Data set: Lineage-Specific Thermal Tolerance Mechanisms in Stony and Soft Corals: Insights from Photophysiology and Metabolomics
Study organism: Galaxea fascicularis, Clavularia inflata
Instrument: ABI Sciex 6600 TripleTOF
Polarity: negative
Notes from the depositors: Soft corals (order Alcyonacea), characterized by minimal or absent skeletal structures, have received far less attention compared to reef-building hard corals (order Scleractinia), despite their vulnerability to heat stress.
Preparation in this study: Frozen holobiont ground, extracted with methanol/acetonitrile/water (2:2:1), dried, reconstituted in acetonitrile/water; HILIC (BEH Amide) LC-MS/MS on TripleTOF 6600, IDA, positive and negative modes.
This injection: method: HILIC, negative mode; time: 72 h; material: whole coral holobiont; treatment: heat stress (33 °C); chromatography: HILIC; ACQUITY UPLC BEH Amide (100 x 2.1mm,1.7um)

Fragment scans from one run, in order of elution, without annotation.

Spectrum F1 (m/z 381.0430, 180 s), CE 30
m/z 129.012 [100.00], 44.015 [41.72], 105.001 [35.79], 101.019 [35.11], 131.016 [33.59], 207.037 [30.15], 151.066 [27.49], 86.028 [23.33], 101.014 [16.86], 173.001 [14.71], 168.088 [14.49], 72.975 [11.94], 69.013 [11.61], 75.008 [9.68], 42.000 [7.24], 256.099 [6.71], 57.975 [6.38], 57.982 [6.38], 42.999 [5.50], 343.203 [5.18], 318.890 [4.99], 194.094 [3.89].

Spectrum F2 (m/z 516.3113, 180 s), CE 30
m/z 466.328 [100.00], 464.315 [80.62], 195.972 [2.11].

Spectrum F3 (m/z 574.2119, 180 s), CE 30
m/z 538.235 [100.00], 522.338 [10.28], 574.207 [10.10], 513.154 [6.31], 536.223 [5.46], 213.932 [4.60], 302.218 [3.60], 522.388 [3.59], 269.964 [2.82], 496.228 [2.70], 303.225 [2.61], 154.898 [2.40].

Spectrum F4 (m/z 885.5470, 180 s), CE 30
m/z 885.551 [100.00], 885.619 [0.90], 885.660 [0.78].

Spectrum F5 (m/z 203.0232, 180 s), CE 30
m/z 59.015 [100.00].

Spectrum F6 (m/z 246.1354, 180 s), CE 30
m/z 59.016 [100.00].

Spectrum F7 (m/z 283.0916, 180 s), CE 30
m/z 59.016 [100.00], 182.067 [94.29], 197.088 [49.05], 191.046 [36.21], 147.050 [28.25], 206.067 [25.07], 71.015 [19.63], 157.034 [14.59], 58.009 [4.43].

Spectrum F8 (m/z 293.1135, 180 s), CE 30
m/z 155.079 [100.00].

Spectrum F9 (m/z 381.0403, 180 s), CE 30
m/z 129.012 [100.00], 318.896 [52.39], 104.999 [51.56], 194.092 [35.03], 318.878 [29.96], 57.975 [23.94], 101.025 [23.18], 44.013 [22.25], 168.082 [21.74], 187.112 [17.20], 97.028 [16.52], 139.016 [14.83], 95.022 [12.26], 207.031 [12.07], 41.999 [10.87], 168.074 [10.87], 101.003 [8.43], 256.099 [6.71], 139.073 [4.94], 131.022 [4.80], 72.975 [3.58], 57.984 [3.19].

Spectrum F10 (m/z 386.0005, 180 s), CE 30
m/z 207.030 [100.00], 105.004 [61.52], 102.004 [51.03], 131.016 [47.00], 97.026 [46.68], 239.006 [29.30], 75.010 [24.62], 60.973 [14.79].

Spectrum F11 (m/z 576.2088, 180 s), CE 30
m/z 540.240 [100.00], 538.232 [80.86], 576.205 [23.85], 526.287 [10.97], 502.297 [9.89], 502.380 [9.07], 515.159 [8.35], 301.213 [7.67], 156.895 [6.92], 213.933 [6.73], 277.214 [5.51], 538.331 [3.41], 283.264 [3.10], 526.264 [2.95], 154.894 [2.29], 236.113 [2.26].

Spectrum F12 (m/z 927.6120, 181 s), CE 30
m/z 464.313 [100.00], 462.297 [81.35], 436.280 [4.39], 463.298 [2.32].

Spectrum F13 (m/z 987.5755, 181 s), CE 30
m/z 987.571 [100.00], 464.311 [60.40], 951.585 [27.83], 436.280 [10.28], 951.625 [9.63], 949.586 [3.14], 463.296 [2.19], 926.516 [1.55], 462.292 [1.46].

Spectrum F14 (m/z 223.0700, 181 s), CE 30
m/z 149.045 [100.00], 41.999 [66.36], 124.008 [45.61], 40.021 [38.87], 59.016 [31.47], 108.006 [21.28].

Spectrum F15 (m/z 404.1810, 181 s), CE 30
m/z 360.148 [100.00], 226.085 [73.58], 189.065 [62.11], 316.156 [60.25], 274.161 [46.75], 274.146 [46.73], 360.166 [46.44], 74.024 [43.73], 285.130 [38.13], 118.050 [36.82], 178.088 [35.16], 303.138 [32.76], 300.181 [19.57], 268.161 [18.49], 190.056 [10.38], 143.115 [9.00].

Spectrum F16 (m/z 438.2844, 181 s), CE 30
m/z 438.286 [100.00], 436.281 [19.87], 196.037 [11.16], 239.236 [6.51], 198.042 [5.31], 377.236 [5.21], 197.041 [4.94], 140.010 [4.14], 241.247 [3.22], 240.241 [2.75], 78.960 [2.55], 376.246 [1.27], 375.223 [1.26], 141.013 [1.03], 153.996 [0.85], 142.015 [0.82], 154.997 [0.68], 80.961 [0.52].

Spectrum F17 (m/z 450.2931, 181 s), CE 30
m/z 450.296 [100.00], 196.038 [15.26], 253.254 [8.20], 140.011 [6.54], 389.245 [3.38], 78.958 [2.34], 414.275 [2.30], 438.295 [1.52], 438.268 [0.69], 407.263 [0.59].

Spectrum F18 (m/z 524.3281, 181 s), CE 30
m/z 474.342 [100.00], 255.229 [55.27], 464.311 [20.29], 218.101 [18.93], 429.286 [6.14], 466.311 [4.00], 236.112 [3.13], 253.214 [2.65], 472.331 [2.01].

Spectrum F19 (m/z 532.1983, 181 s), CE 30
m/z 496.227 [100.00], 494.224 [64.99], 255.230 [62.89], 480.307 [39.16], 436.283 [4.66], 256.233 [4.25], 474.320 [4.17], 482.308 [3.27], 199.949 [3.01], 197.958 [2.84], 140.915 [2.52], 138.921 [2.51], 199.961 [2.41], 436.271 [2.22], 255.989 [2.04].

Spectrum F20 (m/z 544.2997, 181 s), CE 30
m/z 275.201 [100.00], 494.362 [79.59], 494.313 [27.03], 462.296 [12.04], 496.224 [8.51], 449.251 [5.40], 218.101 [4.89], 236.115 [3.91], 508.238 [3.73], 492.362 [3.39], 508.258 [2.87].

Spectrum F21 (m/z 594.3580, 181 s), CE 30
m/z 520.326 [100.00], 534.256 [74.71], 301.216 [60.25], 534.236 [24.21], 257.221 [5.58], 236.110 [3.61], 520.385 [3.23], 218.095 [3.17], 59.013 [2.99], 237.985 [2.68], 550.275 [2.40].

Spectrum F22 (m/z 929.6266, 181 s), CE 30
m/z 464.314 [100.00], 463.297 [2.91].

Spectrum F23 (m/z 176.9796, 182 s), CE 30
m/z 71.016 [100.00].

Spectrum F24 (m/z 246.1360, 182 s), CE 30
m/z 113.006 [100.00].

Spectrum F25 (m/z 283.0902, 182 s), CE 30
m/z 59.015 [100.00], 182.069 [63.18], 197.091 [63.09], 157.036 [35.21], 201.016 [23.89], 164.062 [14.39], 201.022 [10.62].

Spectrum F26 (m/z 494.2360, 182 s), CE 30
m/z 436.280 [100.00], 462.301 [64.16], 494.234 [14.06], 196.041 [8.86], 428.254 [8.62], 275.200 [7.17], 265.259 [6.03], 197.958 [4.77], 458.269 [4.62], 138.921 [3.82], 401.253 [3.09], 375.220 [2.99], 405.275 [2.48], 218.101 [2.28].

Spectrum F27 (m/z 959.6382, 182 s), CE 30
m/z 436.282 [100.00], 959.648 [29.76], 464.307 [11.93].

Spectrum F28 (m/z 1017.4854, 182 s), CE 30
m/z 1017.486 [100.00], 981.514 [29.61], 979.517 [7.32], 959.662 [3.87], 436.280 [2.17], 956.443 [1.93], 450.305 [1.54], 1014.212 [1.32], 959.549 [1.29], 494.269 [1.16], 465.314 [1.12], 464.317 [1.12], 981.444 [0.98], 981.584 [0.98], 967.618 [0.97], 979.485 [0.65].

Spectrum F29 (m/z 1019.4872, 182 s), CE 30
m/z 1019.489 [100.00], 983.521 [25.10], 981.510 [14.54], 983.554 [5.60], 983.610 [2.24], 981.563 [2.24].

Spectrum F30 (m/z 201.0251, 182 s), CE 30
m/z 59.014 [100.00].
